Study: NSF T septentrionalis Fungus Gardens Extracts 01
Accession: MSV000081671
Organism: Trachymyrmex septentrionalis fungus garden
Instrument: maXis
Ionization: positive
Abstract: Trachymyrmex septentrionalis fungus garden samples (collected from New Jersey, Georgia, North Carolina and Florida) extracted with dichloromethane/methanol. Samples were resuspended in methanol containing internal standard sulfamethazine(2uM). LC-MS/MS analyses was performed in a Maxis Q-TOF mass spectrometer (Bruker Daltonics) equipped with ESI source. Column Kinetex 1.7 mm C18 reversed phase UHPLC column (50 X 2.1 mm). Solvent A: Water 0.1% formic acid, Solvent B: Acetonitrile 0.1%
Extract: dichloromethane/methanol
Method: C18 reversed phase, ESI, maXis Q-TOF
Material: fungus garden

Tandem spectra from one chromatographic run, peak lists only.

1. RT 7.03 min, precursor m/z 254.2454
strong (>30%): 172.1678 173.1701
medium (5-30%): 188.1390 254.2435

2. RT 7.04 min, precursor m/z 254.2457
strong (>30%): 172.1681 254.2450
medium (5-30%): 173.1679
weak (<5%): 172.2017 213.0759

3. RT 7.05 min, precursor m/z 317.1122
strong (>30%): 260.0184
medium (5-30%): 173.1693 185.1052 204.9757 217.0415 222.9900 225.0978 234.0007 235.0633 240.9999 248.2318 253.0909 255.2483 261.0191 262.0130 263.0300 271.0832 283.0757 301.2234 305.8271 315.2173
weak (<5%): 224.0764

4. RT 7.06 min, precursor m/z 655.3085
strong (>30%): 313.1177 369.1776 543.1841 599.2522
medium (5-30%): 181.0225 258.1013 284.1065 301.1416 314.1187 331.1346 375.2427 377.2608 377.2914 380.2314 433.2125 465.7805 488.1324 544.1895 547.3448 600.2493 601.2501 655.3057

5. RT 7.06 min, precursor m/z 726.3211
strong (>30%): 301.1443 404.1827
medium (5-30%): 179.1065 255.2077 280.1433 299.2535 327.2858 328.2859 332.9019 402.1669 405.1832 434.1479 448.1714 448.1897 448.2763 450.2307 479.2292 535.4600 537.4211 537.4738 624.9384 711.2679

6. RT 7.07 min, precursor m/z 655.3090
strong (>30%): 313.1158 369.1769 543.1852 544.1923 599.2455 600.2482
medium (5-30%): 177.0958 181.0234 227.0435 255.2327 260.1304 314.1202 331.1328 343.2090 370.1796 380.2444 393.0847 487.1170 488.1179 545.1935 601.2625 655.3054

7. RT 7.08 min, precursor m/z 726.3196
strong (>30%): 404.1800
medium (5-30%): 229.0740 289.2507 299.2524 301.1343 302.1385 312.2847 313.2735 405.1828 407.1930 413.2574 427.0403 448.1729 449.1784 537.4694 544.1702 550.4755 550.5175 551.5022 621.3318 657.3082 693.2530

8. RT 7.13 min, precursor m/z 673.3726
strong (>30%): 173.0792 211.1315 217.1061 255.1572 345.1511 401.2130 402.2183 673.3768
medium (5-30%): 212.1333 229.1375 256.1592 273.1669 339.1841 346.1569 383.1961 404.1779 427.2301 445.2388 543.1867 544.1869 573.2839 599.2457

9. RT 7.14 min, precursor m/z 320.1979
strong (>30%): 171.0651 176.0648 180.0669 226.2520 318.3145
medium (5-30%): 188.1530 189.0759 198.0909 209.0918 210.0620 224.1123 225.1272 226.0992 226.1338 237.2244 238.1185 254.0324 255.0677 271.0788 272.0226 287.1447 318.1676

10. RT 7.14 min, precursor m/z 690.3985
strong (>30%): 217.1062 255.1557 401.2128 445.2394 673.3738 674.3739
medium (5-30%): 173.0790 211.1308 213.1373 229.1409 256.1630 273.1678 345.1523 383.1992 402.2206 427.2321 439.2637 446.2388 483.2962 573.2818 574.2875 675.3798

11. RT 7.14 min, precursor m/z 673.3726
strong (>30%): 173.0789 211.1313 217.1031 255.1566 401.2100 445.2386 599.2519 673.3721
medium (5-30%): 212.1345 229.1411 256.1609 273.1667 345.1505 383.1983 402.2140 403.2182 439.2699 446.2402 448.1731 543.1876 573.2817 655.3032

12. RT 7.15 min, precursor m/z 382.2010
strong (>30%): 191.1417 377.1457
medium (5-30%): 180.0652 184.0400 192.1470 228.0662 233.1671 246.1124 253.1348 271.1107 285.0376 297.0995 304.1180 330.2070 342.1226 359.0786 359.1172 359.1692 373.1163 380.1824
weak (<5%): 359.3912 378.1404

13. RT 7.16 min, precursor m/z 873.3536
strong (>30%): 448.1715
medium (5-30%): 404.1817 405.1864 449.1748 450.1739

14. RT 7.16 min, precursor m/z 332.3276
strong (>30%): 240.2675 332.3298
medium (5-30%): 241.2704
weak (<5%): 191.1192 203.0763 227.0602 249.1124 255.1558 303.1056 308.9268

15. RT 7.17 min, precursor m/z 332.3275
strong (>30%): 240.2652 332.3264
medium (5-30%): 241.2699
weak (<5%): 213.1557 251.0836

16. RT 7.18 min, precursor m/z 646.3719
strong (>30%): 173.0800 211.1315 229.1420 255.1555 401.2110 629.3519
medium (5-30%): 168.0614 212.1427 256.1553 273.1663 283.1215 287.1170 308.2208 377.1421 378.1211 381.1412 383.2060 396.1078 402.2177 483.2809 630.3568 631.3501

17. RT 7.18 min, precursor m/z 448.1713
strong (>30%): 404.1813 448.1698
medium (5-30%): 384.0995 405.1863
weak (<5%): 177.0293 180.0705 218.1276 220.1441 232.0375 246.1110 249.1736 291.0719 292.0315 328.2615 340.1395 355.1611 384.2165 386.1150 406.1922 412.2393 422.1682 438.1573

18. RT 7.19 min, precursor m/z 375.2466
strong (>30%): 375.2452
medium (5-30%): 219.1248 235.0850 238.1827 254.2679 309.1010 311.3107 313.2973 331.1496 339.1731 341.1230 352.1561 358.2877 370.3516 373.4433
weak (<5%): 300.0546 315.1828 351.1482 360.1312 371.3875

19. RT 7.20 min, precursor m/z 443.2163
strong (>30%): 210.0569 228.0656 272.0568 382.2009
medium (5-30%): 184.0443 189.1659 198.0586 229.0610 254.0409 254.1719 270.0747 309.1820 326.1551 350.2068 357.1646 360.1870 383.2028 384.2062 404.1789
weak (<5%): 257.0624 331.2200 358.1618

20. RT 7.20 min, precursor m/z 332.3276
strong (>30%): 240.2671 332.3274
medium (5-30%): 241.2686

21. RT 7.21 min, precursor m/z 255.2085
strong (>30%): 185.1313 199.9651
medium (5-30%): 165.9780 166.9844 173.1348 174.1357 186.1353 200.9640 212.1543
weak (<5%): 167.0132 167.9759 179.1067 199.1474 201.9633

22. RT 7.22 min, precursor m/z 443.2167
strong (>30%): 210.0555 228.0679 272.0566 382.1975
medium (5-30%): 184.0406 198.0595 211.0529 212.0508 229.0749 246.0691 248.2353 254.1708 273.0545 284.0878 291.2196 383.2055 393.1850 394.2021
weak (<5%): 184.0675 199.0639 225.1564 266.0364

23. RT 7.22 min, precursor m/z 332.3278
strong (>30%): 240.2656 332.3275
medium (5-30%): 241.2677
weak (<5%): 195.1807

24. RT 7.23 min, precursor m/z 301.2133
strong (>30%): 173.1304 185.1307 199.1470 213.1619
medium (5-30%): 171.1139 174.1336 183.1176 186.1355 197.1288 200.1498 214.1654 223.1472 241.1545 241.1962 255.2085 256.2129 265.1939
weak (<5%): 181.0961 187.1431 194.1019 211.1473 220.1659

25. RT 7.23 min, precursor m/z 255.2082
strong (>30%): 173.1316 185.1311 199.9642
medium (5-30%): 165.9845 166.9823 171.1115 174.1351 186.1351 199.1467 201.9635
weak (<5%): 154.0567 167.0052 167.9949 172.1183 185.2007 187.1443 197.1253 200.9595 200.9866 213.1631 230.1955

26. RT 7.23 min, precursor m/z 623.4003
strong (>30%): 323.1964 341.2057 342.2113 357.1690 565.2053
medium (5-30%): 173.1324 191.1010 191.1137 251.1265 255.2040 313.1766 324.2006 331.1920 337.0244 339.1551 343.2077 358.1742 375.1730 463.2847 509.1392 553.3340 566.2272

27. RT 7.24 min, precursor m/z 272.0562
strong (>30%): 171.0819 214.1267
medium (5-30%): 169.0622 172.0784 172.1509 173.0787 187.1048 187.1768 194.1072 199.1439 211.1078 212.1104 213.1305 215.1368 228.1456 244.1768 246.0046 254.0128 256.2676 264.0169 265.0233 270.2154

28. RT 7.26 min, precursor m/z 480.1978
strong (>30%): 382.1963 404.1837 405.1853 480.1994
medium (5-30%): 170.0859 185.1367 186.1316 198.0702 210.0625 213.0776 221.0941 228.0656 316.0419 316.1272 325.2873 339.1640 357.1703 358.1696 359.1747 375.1723 393.1869 478.2754

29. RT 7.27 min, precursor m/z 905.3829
strong (>30%): 404.1817 448.1709 480.1968
medium (5-30%): 323.0928 325.2684 382.2025 383.2020 405.1875 449.1714 450.1706 481.1968 482.1985 773.3755 802.3912
weak (<5%): 173.1306 198.0502 366.9893 406.2025 453.7557 458.1487 582.4157 625.3248

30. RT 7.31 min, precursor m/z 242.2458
strong (>30%): 242.2455
medium (5-30%): 186.1322 223.0951 239.1771

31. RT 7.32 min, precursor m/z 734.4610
strong (>30%): 195.0035 211.1292 229.1404 421.2482 439.2635 448.1655
medium (5-30%): 193.1201 212.1355 221.1077 243.1555 309.1153 311.2253 322.1788 329.2293 339.1783 343.2122 354.1934 357.1904 371.2027 404.1782 449.1867 457.2778

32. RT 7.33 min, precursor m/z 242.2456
strong (>30%): 242.2439
medium (5-30%): 186.1393 186.1813 224.2322

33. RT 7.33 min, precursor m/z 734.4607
strong (>30%): 211.1332 229.1388 261.1776 309.2340 339.1789 440.2738 448.1711 457.2791
medium (5-30%): 195.0013 196.0050 243.1570 312.2843 313.2536 330.2369 418.2243 435.2201 443.2250 457.3198 549.4788 615.3699 695.5456 707.3983

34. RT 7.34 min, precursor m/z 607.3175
strong (>30%): 245.0753 315.1527
medium (5-30%): 316.1538
weak (<5%): 246.0806 317.1589

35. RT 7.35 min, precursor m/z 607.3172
strong (>30%): 245.0761 315.1520
medium (5-30%): 246.0828 316.1570
weak (<5%): 238.0973 333.1661 605.4214

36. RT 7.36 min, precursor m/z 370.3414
strong (>30%): 370.3426
medium (5-30%): 175.0451 204.0667 271.2402
weak (<5%): 167.9862 177.1630 189.0327 190.0279 190.1633 199.9691 203.0580 203.1703 205.0789 210.2144 221.0160 236.0341 248.0350 273.2182 284.2566 289.2645 308.0373 313.2012

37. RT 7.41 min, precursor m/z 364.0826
strong (>30%): 236.2025 260.0180 286.0357 364.0820
medium (5-30%): 166.9892 167.9952 179.0831 181.0657 182.0801 183.0790 183.1002 197.0921 199.0452 200.0498 214.1097 227.0448 237.2061 261.0123 273.0755 286.0754 287.0414 305.2752

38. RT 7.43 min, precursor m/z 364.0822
strong (>30%): 236.2027 260.0201 286.0379 364.0869
medium (5-30%): 166.9860 195.0751 199.0455 208.2088 218.1895 237.2069 244.9155 245.1535 252.0648 253.1189 257.2289 262.0187 270.0829 289.0409 318.1783 327.1923 340.2122 353.3351

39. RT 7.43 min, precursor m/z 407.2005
strong (>30%): 191.1441 239.1420 251.1115 303.1350
medium (5-30%): 167.0970 192.1459 199.0754 201.1662 208.0861 223.1281 225.0909 233.9353 238.0157 240.1513 243.0641 255.1337 258.1282 260.1195 296.1502 301.2029 329.1509 407.2056

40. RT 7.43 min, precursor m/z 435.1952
strong (>30%): 433.2921
medium (5-30%): 180.0673 191.1457 206.1005 224.9946 235.0440 249.1519 267.1642 270.0058 279.1662 285.0551 318.0612 321.2170 326.1320 341.1137 343.1995 345.1559 357.0969 359.1288 373.2371 395.2778 433.2539

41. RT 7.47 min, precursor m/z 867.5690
strong (>30%): 248.0322 284.0500 291.0731 462.1914
medium (5-30%): 184.0338 231.0541 249.0524 256.8185 266.0460 273.0630 284.2612 299.2591 302.6740 309.0822 327.1678 426.2616 531.0640 586.7267 588.0575 606.6610 716.4498 796.0208

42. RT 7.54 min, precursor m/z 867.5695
strong (>30%): 168.0659 193.0982 248.0364 249.0649 273.0615 291.0772 309.0921
medium (5-30%): 184.0316 184.0563 206.0251 266.0398 284.0627 327.0945 366.0474 404.4605 409.1156 409.1749 511.1286 589.4619 634.2224 647.1093 678.2989

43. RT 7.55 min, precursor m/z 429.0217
strong (>30%): 262.0353
medium (5-30%): 167.9938 234.0397 263.0382 264.0312
weak (<5%): 168.9941 200.0532

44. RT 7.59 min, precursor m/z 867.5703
strong (>30%): 248.0282 249.0632 284.0538 291.0744 327.1048
medium (5-30%): 168.0600 184.0362 193.0966 198.9746 231.0512 240.1004 266.0496 273.0620 288.2034 297.2767 299.2507 309.0827 421.9382 426.6810 578.5170 681.8922 753.4683

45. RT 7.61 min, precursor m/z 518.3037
strong (>30%): 188.1437 310.1798 414.2454 415.2495
medium (5-30%): 173.1348 192.1104 204.1394 208.1652 216.1296 228.1027 254.1127 287.1414 311.1799 322.8409 332.1619 336.1952 345.2370 357.2260 391.2111 392.2161 416.2478 518.3070

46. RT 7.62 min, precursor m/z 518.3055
strong (>30%): 188.1443 310.1782 414.2422 415.2479
medium (5-30%): 189.1473 228.1000 237.0242 245.1162 281.1094 287.1446 288.1439 300.0668 308.1992 311.1840 335.1840 336.1998 343.2222 391.2086 437.1741 440.2530 515.0994 518.3074

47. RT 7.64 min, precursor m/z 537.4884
strong (>30%): 269.2459 283.2616 326.3042 340.3205
medium (5-30%): 278.1444 286.1373 298.2020 323.1130 327.3023 332.0481 348.2881 352.3226
weak (<5%): 200.1286 269.1849 341.3251 351.1367 366.3285 416.2537 422.3932 485.0443 535.2157 537.4875

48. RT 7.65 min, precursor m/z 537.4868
strong (>30%): 326.3063 340.3197
medium (5-30%): 167.9886 179.1304 200.1013 239.1445 269.2473 283.2610 284.1857 289.9899 293.1574 311.0900 327.3099 329.1690 414.2385 415.2347 425.1049 473.0674 480.2540 482.2187 489.3044 523.1118

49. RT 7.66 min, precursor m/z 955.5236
strong (>30%): 677.3143 955.5267
medium (5-30%): 280.1348 329.1745 341.2223 376.1855 380.0166 407.1454 451.2616 459.1019 492.7879 620.4349 654.8760 657.3724 670.3498 678.6168 725.3578 768.0298 780.5117 806.5710 852.0130 895.4615

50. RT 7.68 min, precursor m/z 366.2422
strong (>30%): 366.2430
medium (5-30%): 167.9899 189.1628 193.0067 198.9498 199.9591 227.1461 243.1354 264.1405 284.3108 321.1773 346.1734
weak (<5%): 230.7678 250.1231 296.1457 312.1446 324.9849 327.1397 340.3232

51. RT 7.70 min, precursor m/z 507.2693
strong (>30%): 507.2702
medium (5-30%): 260.0045 425.9865
weak (<5%): 177.0899 181.0792 192.0010 195.1194 203.0907 209.1318 221.0064 228.0284 231.0033 259.0051 291.9447 297.1474 357.1152 360.1756 389.7329 392.8902 407.9839 427.0067 453.1877

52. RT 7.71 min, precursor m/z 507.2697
strong (>30%): 507.2692
medium (5-30%): 249.1119 425.9867
weak (<5%): 191.0693 194.0890 217.1579 232.0100 237.0247 259.0123 260.0091 273.1046 290.9702 305.0622 323.0042 338.2958 374.2213 391.1535 405.8326 411.1613 427.9828 488.3220 492.9356

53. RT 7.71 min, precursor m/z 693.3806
strong (>30%): 693.3791
medium (5-30%): 299.2574 523.4763 552.5052
weak (<5%): 199.1805 230.1479 242.8845 243.0836 252.1157 282.2877 288.1006 311.2527 331.1264 337.0998 338.1012 362.2359 388.2444 463.3181 550.4859 551.5013 577.1992 691.4723

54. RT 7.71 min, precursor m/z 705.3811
strong (>30%): 705.3823
medium (5-30%): 325.2712 537.4855
weak (<5%): 219.2169 300.2633 327.2834 328.2984 345.1238 351.2575 427.2917 507.2716 511.2230 523.4770 525.4728 535.4786 552.1304 563.5153 565.5229 566.5146 625.3313 626.3356 703.4039

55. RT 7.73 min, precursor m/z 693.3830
strong (>30%): 693.3829
medium (5-30%): 299.2567 523.4716 524.4791 551.5045
weak (<5%): 322.2601 336.2755 351.1957 354.2993 355.0958 377.3103 437.3148 446.8195 450.7373 535.4161 535.4733 538.5692 552.1306 552.5001 649.4285 652.9292 691.4694

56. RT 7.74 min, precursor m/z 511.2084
strong (>30%): 508.2794 511.2090
medium (5-30%): 180.0500 205.9387 225.0197 228.9823 252.2515 257.0612 258.9622 272.8695 284.0584 295.1884 295.2595 321.2487 337.1464 381.3383 391.1523 392.1567 427.9887 447.3027 495.1707 509.2763

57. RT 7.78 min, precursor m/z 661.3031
strong (>30%): 661.3018
medium (5-30%): 377.2030 455.1317 523.4726 602.3647 605.2407
weak (<5%): 268.2582 271.1338 313.3175 326.2803 359.1914 375.1744 395.2953 418.2307 487.0926 514.1245 524.4780 551.1938 563.4861 625.3973 643.3991 659.3299

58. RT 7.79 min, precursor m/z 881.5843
strong (>30%): 184.0378 193.0988 266.0392 284.0515 291.0766 323.1001 327.0929
medium (5-30%): 168.0838 184.0731 194.0214 200.0712 231.0493 248.0335 249.0616 305.0950 309.0818 341.1125 344.1702 559.2335 655.7233 740.8444 767.4878

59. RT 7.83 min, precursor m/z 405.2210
strong (>30%): 249.1290 327.1742
medium (5-30%): 167.9930 222.1025 250.1312 328.1754
weak (<5%): 189.0719 194.0702 207.0825 209.1628 215.0811 234.1025 235.1021 272.1612 279.1798 279.3012 307.2519 314.1628 322.1548 353.1304 366.2568 366.4101

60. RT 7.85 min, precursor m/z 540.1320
strong (>30%): 540.1373
medium (5-30%): 167.9942 197.0288 201.9422 234.1507 239.1415 254.0472 256.2599 258.0137 269.1665 275.1459 285.2222 289.1954 300.2928 309.6736 325.2056 327.1213 328.1521 354.0999 484.0667 485.3618 537.4844

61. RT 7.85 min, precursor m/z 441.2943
strong (>30%): 327.1732 405.2225 406.2263
medium (5-30%): 198.0698 203.1800 249.0639 252.1934 284.0535 293.0806 308.2554 328.1785 342.8835 353.1591 354.1548 439.3412
weak (<5%): 219.1719 249.1333 266.0519 305.9875 329.1797 356.9480 409.2343

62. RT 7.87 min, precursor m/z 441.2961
strong (>30%): 327.1744
medium (5-30%): 248.0324 249.1274 328.1784 405.2204 407.2301
weak (<5%): 202.1093 206.0216 249.0613 273.1932 275.1980 282.2314 284.0539 329.1791 333.9753 367.6663 385.8156 388.1212 388.1677 393.3638 406.2299 439.2255

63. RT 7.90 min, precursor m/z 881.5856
strong (>30%): 184.0364 193.0970 248.0339 249.0652 266.0420 273.0631 284.0542 291.0729 309.0856 327.0934 341.1132
medium (5-30%): 168.0632 175.0836 198.0540 206.0222 231.0468 232.0399 249.0367 269.0601 292.0777 323.1001 328.0932
